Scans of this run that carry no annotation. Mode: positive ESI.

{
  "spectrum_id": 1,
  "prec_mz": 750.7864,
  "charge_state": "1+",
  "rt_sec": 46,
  "x": [106.9506,122.9244,174.9383,190.9119,206.8859,226.9518,242.9255,258.8994,274.8736,326.8867,342.8604,378.9003,394.8744,410.8476,462.8613],
  "i": [0.071,1.000,0.135,0.350,0.056,0.034,0.454,0.747,0.201,0.071,0.036,0.075,0.193,0.056,0.074]
}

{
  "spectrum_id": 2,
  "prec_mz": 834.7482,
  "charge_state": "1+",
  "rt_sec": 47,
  "x": [106.9507,122.9245,124.9226,174.9382,190.9120,206.8863,242.9257,258.8995,274.8739,326.8866,342.8613,378.9007,394.8747,410.8490,462.8614,478.8360],
  "i": [0.031,1.000,0.042,0.068,0.344,0.115,0.258,0.640,0.368,0.048,0.051,0.046,0.172,0.124,0.110,0.088]
}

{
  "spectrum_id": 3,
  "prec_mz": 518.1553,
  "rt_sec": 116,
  "x": [82.9359,84.9468,97.0289,136.0626,174.0649,251.0604,332.0499,386.1164],
  "i": [0.040,0.042,0.508,1.000,0.038,0.145,0.041,0.095]
}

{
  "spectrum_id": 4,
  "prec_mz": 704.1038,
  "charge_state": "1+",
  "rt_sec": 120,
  "x": [97.0298,136.0640,232.0873,298.1033,348.0761,428.0447,524.0624],
  "i": [0.173,1.000,0.145,0.042,0.144,0.381,0.035]
}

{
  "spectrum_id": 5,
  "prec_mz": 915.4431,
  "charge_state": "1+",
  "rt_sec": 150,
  "x": [97.0123,134.9754,238.0831,283.9132,351.1666,369.1778,488.3145,721.1194,860.7104],
  "i": [0.038,0.049,0.262,0.071,1.000,0.669,0.068,0.083,0.089]
}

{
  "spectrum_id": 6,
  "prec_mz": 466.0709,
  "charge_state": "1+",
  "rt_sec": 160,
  "x": [158.9796,170.9973,194.0135,216.9852,220.0084,229.0090,239.0115,242.0169,244.0326,250.9925,254.0338,257.0217,266.0167,271.0192,282.0296,284.0276,287.0148,287.0515,302.0387,330.0329,331.0407,375.0296],
  "i": [0.179,0.083,0.083,0.090,0.125,0.494,0.070,0.083,0.668,0.135,0.080,0.148,0.210,0.119,0.143,0.144,0.434,0.160,0.199,1.000,0.082,0.068]
}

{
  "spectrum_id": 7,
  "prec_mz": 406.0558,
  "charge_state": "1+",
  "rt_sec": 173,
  "x": [90.9476,130.9786,158.0022,172.0180,174.0337,176.0135,177.0210,185.9974,194.0235,198.0697,200.0494,202.0282,212.0132,212.0495,220.0031,226.0652,228.0446,244.0759,262.0864,272.0710,288.0659,298.0506],
  "i": [0.084,0.118,0.397,0.164,0.441,0.100,0.210,0.110,0.860,0.211,0.166,0.133,0.084,0.102,0.232,0.518,1.000,0.301,0.539,0.428,0.107,0.201]
}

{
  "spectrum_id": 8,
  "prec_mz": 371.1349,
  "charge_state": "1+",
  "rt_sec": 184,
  "x": [79.9423,133.9911,135.0443,147.0782,158.9936,162.0665,217.0731,233.0665,235.0839,236.0911,262.0700,280.0811],
  "i": [0.035,0.036,0.121,0.038,0.035,0.119,0.068,0.063,0.079,0.107,0.265,1.000]
}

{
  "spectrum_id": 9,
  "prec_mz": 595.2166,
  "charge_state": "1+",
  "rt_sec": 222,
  "x": [158.1617,211.9983,248.0941,252.0300,268.0251,285.0280,309.0515,322.0610,327.0620,334.0944,349.0832,363.0983,364.0822,378.1221,423.1201],
  "i": [0.048,0.073,0.049,0.083,0.547,0.135,0.353,0.056,0.159,0.065,0.303,0.138,0.077,0.895,1.000]
}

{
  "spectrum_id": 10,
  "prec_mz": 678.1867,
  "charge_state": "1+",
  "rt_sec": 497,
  "x": [81.0707,129.1587,208.9600,291.0551,299.2613,305.9021,306.9099,323.9121,324.9203,361.9277,362.9374,379.9373,586.1400,603.1448],
  "i": [0.059,0.068,0.052,0.051,1.000,0.469,0.530,0.385,0.196,0.482,0.070,0.121,0.087,0.050]
}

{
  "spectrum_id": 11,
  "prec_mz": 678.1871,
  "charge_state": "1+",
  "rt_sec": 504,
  "x": [95.0850,250.8822,267.8847,268.8887,288.8977,289.9042,299.2588,305.8996,305.9354,306.9073,319.9159,323.9100,361.9255,379.9361,537.4876,586.1439,626.4348,630.0286],
  "i": [0.075,0.061,0.069,0.075,0.054,0.102,1.000,0.801,0.088,0.659,0.125,0.194,0.611,0.131,0.105,0.096,0.060,0.063]
}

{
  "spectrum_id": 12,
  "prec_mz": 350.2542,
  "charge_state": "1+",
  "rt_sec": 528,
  "x": [87.0630,91.0213,103.0583,105.0736,107.0528,109.0322,115.0943,133.1051,135.0847,143.0896,156.1218,171.1212,301.2577,345.2432],
  "i": [0.175,0.162,0.062,0.483,0.070,0.159,0.792,0.826,0.185,0.689,0.089,1.000,0.057,0.065]
}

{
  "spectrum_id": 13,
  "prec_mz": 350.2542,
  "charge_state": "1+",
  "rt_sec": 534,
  "x": [75.0258,77.0416,87.0622,91.0207,103.0575,105.0727,107.0520,109.0315,115.0937,117.0728,123.1458,133.1042,135.0834,143.0886,156.1214,171.1201,258.2209],
  "i": [0.061,0.047,0.270,0.129,0.058,0.508,0.097,0.183,0.866,0.051,0.053,0.946,0.178,0.698,0.063,1.000,0.057]
}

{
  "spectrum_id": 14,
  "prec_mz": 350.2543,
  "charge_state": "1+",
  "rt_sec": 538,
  "x": [91.0205,105.0729,107.0521,109.0315,115.0935,121.0680,133.1043,135.0837,143.0888,156.1198,171.1202,218.1589],
  "i": [0.037,0.474,0.065,0.195,0.107,0.034,1.000,0.202,0.448,0.065,0.642,0.038]
}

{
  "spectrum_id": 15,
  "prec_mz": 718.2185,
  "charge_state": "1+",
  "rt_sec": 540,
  "x": [85.0831,89.0603,101.8689,133.0872,270.1733,305.9041,306.9117,323.9152,324.9243,339.2950,361.9308,379.9424,612.7181,626.1792],
  "i": [0.057,0.076,0.052,0.080,0.073,0.440,0.627,0.332,0.188,1.000,0.454,0.180,0.065,0.156]
}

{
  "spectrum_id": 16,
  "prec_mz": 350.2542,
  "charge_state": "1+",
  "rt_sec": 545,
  "x": [77.0415,87.0622,91.0208,105.0728,107.0523,109.0311,115.0936,117.0734,133.1042,135.0833,143.0886,156.1203,171.1201,218.1589],
  "i": [0.034,0.188,0.152,0.412,0.078,0.159,0.736,0.041,0.766,0.186,0.583,0.075,1.000,0.047]
}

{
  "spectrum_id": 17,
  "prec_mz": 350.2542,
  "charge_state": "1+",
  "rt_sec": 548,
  "x": [75.0260,87.0623,91.0210,105.0727,107.0518,109.0312,115.0934,121.0679,133.1042,135.0835,143.0886,156.1201,171.1200,218.1569],
  "i": [0.032,0.060,0.058,0.425,0.074,0.179,0.145,0.038,1.000,0.208,0.411,0.102,0.729,0.046]
}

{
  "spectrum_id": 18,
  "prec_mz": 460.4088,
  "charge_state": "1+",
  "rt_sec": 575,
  "x": [117.1369,119.0854,133.0647,218.1614,355.0677,460.4088],
  "i": [0.051,0.140,1.000,0.054,0.058,0.100]
}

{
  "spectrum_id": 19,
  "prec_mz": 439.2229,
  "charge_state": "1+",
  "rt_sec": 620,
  "x": [72.9066,89.0600,90.0632,133.0868,134.0900,208.0648,209.0714,236.0601,237.0679,239.1515,240.0906,240.1539,253.0622,267.0782,268.0865,269.0937,277.0979,362.1986,389.1892,421.2145,425.2115,439.2269],
  "i": [0.050,0.427,0.094,0.188,0.106,0.620,0.109,0.702,0.151,0.195,0.098,0.134,0.086,0.080,1.000,0.050,0.054,0.077,0.198,0.085,0.178,0.214]
}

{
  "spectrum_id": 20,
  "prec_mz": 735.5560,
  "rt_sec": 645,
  "x": [87.0451,89.0608,90.0643,91.0654,131.0724,133.0878,134.0913,135.0928,177.1150,178.1188,179.1203,548.3481,549.3472,550.3515],
  "i": [0.100,1.000,0.221,0.086,0.032,0.480,0.196,0.081,0.077,0.045,0.033,0.034,0.119,0.131]
}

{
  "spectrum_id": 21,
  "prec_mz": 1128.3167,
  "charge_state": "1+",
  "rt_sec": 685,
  "x": [149.0450,167.0556,221.0849,222.0853,225.0432,227.0221,239.0958,240.0967,281.0527,285.0103,295.1041,299.0626,300.0633,341.0196,344.9767,355.0704,356.0714,359.0290,360.0296,415.0381,429.0902,430.0910],
  "i": [0.539,0.163,0.685,0.151,0.461,0.156,0.488,0.146,0.305,0.326,0.131,0.808,0.247,0.225,0.186,1.000,0.472,0.536,0.252,0.118,0.419,0.272]
}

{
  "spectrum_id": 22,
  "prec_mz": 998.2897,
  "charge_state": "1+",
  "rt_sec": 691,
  "x": [149.0445,167.0553,223.0634,225.0428,268.9777,281.0513,282.0507,285.0098,286.0104,299.0620,300.0623,341.0169,342.0186,355.0697,356.0702,359.0282,360.0287,371.1007,372.1021,429.0884,430.0893,445.1192],
  "i": [0.189,0.085,0.151,0.142,0.165,0.229,0.100,0.504,0.159,0.493,0.186,0.191,0.084,1.000,0.565,0.551,0.279,0.305,0.145,0.312,0.261,0.089]
}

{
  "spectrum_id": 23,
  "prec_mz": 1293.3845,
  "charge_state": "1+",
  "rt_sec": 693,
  "x": [149.0448,221.0858,223.0639,225.0436,239.0951,268.9794,269.9811,281.0517,285.0103,286.0113,299.0629,300.0623,324.9875,341.0182,355.0704,356.0714,359.0290,360.0312,371.1013,429.0912,430.0929,1071.3600],
  "i": [0.204,0.084,0.101,0.132,0.077,0.150,0.071,0.213,0.506,0.121,0.576,0.172,0.084,0.150,1.000,0.331,0.495,0.209,0.328,0.297,0.139,0.077]
}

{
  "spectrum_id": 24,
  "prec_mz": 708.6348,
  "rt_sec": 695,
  "x": [89.0608,133.0880,177.1151,239.1535,283.1801,327.2070,383.1476,439.2112,495.2745,551.3395,607.4019,663.4655,708.6403],
  "i": [1.000,0.661,0.128,0.049,0.053,0.655,0.035,0.131,0.312,0.217,0.153,0.096,0.128]
}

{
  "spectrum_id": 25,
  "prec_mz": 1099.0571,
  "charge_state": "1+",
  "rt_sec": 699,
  "x": [559.5173,560.5206,561.5235,562.5267],
  "i": [0.397,1.000,1.000,0.381]
}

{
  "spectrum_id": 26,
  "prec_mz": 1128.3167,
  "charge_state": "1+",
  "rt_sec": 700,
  "x": [149.0444,167.0550,221.0843,225.0429,227.0216,239.0949,240.0952,281.0515,282.0523,285.0100,299.0620,300.0629,341.0186,344.9765,355.0696,356.0701,359.0285,360.0290,415.0377,418.9956,429.0883,430.0893],
  "i": [0.567,0.208,0.683,0.493,0.168,0.582,0.170,0.426,0.140,0.368,0.811,0.311,0.221,0.197,1.000,0.449,0.625,0.263,0.162,0.140,0.476,0.282]
}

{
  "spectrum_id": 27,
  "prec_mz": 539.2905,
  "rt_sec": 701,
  "x": [89.0595,133.0858,281.2961,282.2794,282.3034,283.2837,284.2865,299.3068,300.3101,301.3129,539.2919],
  "i": [0.062,0.039,0.176,0.367,0.160,1.000,0.585,0.153,0.324,0.182,0.471]
}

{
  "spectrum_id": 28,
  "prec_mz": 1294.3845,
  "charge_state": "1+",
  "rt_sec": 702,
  "x": [149.0448,225.0430,268.9797,281.0517,282.0557,285.0110,286.0119,299.0630,300.0623,341.0197,355.0707,356.0718,357.0681,359.0294,360.0300,361.0280,371.1022,372.1009,429.0896,430.0945,431.0892,445.1225],
  "i": [0.213,0.146,0.175,0.199,0.084,0.508,0.099,0.457,0.105,0.228,1.000,0.400,0.261,0.518,0.227,0.162,0.253,0.119,0.301,0.148,0.153,0.096]
}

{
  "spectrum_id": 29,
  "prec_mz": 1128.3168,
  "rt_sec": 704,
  "x": [149.0446,167.0554,221.0844,225.0430,227.0223,239.0948,268.9785,281.0520,283.0315,285.0099,295.1028,299.0621,324.9865,341.0176,344.9756,355.0697,359.0283,369.1221,415.0366,418.9951,429.0889,503.1089],
  "i": [0.481,0.134,0.615,0.413,0.124,0.519,0.112,0.380,0.067,0.346,0.105,0.847,0.052,0.203,0.166,1.000,0.656,0.049,0.177,0.140,0.588,0.093]
}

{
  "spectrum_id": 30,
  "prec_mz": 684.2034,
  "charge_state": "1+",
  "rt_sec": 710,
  "x": [89.0596,91.0573,149.0450,167.0556,221.0845,223.0640,225.0433,227.0226,239.0952,268.9783,281.0516,285.0099,295.1040,299.0621,324.9872,341.0180,342.9975,355.0697,359.0282,400.9852,418.9950,429.0885],
  "i": [0.040,0.232,0.304,0.113,0.342,0.052,0.285,0.078,0.265,0.073,0.102,0.222,0.068,0.205,0.062,0.443,0.059,0.644,1.000,0.044,0.095,0.877]
}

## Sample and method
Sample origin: Amycolatopsis japonicum
Instrument: Orbitrap ID-X
Preparation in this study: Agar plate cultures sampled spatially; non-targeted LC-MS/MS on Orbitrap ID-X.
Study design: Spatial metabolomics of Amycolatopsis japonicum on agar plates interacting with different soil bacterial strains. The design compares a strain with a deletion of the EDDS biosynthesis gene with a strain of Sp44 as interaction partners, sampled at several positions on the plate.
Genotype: EDDS gene deletion mutant
Setting: agar plate
Project: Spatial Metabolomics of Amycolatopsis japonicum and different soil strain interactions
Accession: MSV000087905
